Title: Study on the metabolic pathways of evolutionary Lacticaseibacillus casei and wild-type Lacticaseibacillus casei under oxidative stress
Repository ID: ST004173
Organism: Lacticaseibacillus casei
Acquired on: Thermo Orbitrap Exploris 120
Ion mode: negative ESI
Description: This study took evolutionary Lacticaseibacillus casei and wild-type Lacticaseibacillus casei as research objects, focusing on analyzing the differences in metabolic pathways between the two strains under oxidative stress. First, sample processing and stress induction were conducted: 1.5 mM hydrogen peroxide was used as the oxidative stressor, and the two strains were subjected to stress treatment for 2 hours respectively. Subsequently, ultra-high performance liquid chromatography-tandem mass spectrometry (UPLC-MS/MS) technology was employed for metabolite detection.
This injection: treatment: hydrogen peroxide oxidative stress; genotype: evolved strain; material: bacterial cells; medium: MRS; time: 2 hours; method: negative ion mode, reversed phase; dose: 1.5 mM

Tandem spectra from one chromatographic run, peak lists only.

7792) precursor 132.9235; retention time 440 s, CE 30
100.934 27
115.921 100
116.921 3
132.923 34

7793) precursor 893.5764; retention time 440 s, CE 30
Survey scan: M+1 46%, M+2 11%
152.996 31
171.006 73
801.528 25
893.576 100

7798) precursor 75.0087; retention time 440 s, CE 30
75.009 100

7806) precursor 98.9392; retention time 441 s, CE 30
55.019 1
98.939 100

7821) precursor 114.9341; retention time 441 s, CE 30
71.014 1
97.931 2
99.926 3
114.934 100

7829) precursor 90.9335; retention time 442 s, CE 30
44.998 13
90.933 100

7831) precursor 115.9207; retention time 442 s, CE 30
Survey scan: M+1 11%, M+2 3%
99.926 5
115.921 100

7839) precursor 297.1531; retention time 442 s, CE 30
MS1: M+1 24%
118.895 12
146.924 1
162.884 33
176.864 2
183.013 1
206.875 6
297.153 100

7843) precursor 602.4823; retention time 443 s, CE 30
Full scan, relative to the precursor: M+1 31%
66.944 5
152.995 1
255.232 1
350.236 1
574.299 1
602.483 100

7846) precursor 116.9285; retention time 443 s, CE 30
99.926 2
116.929 100

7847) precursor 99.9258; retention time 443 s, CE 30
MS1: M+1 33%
83.931 2
99.926 100

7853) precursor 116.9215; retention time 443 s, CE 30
99.926 100
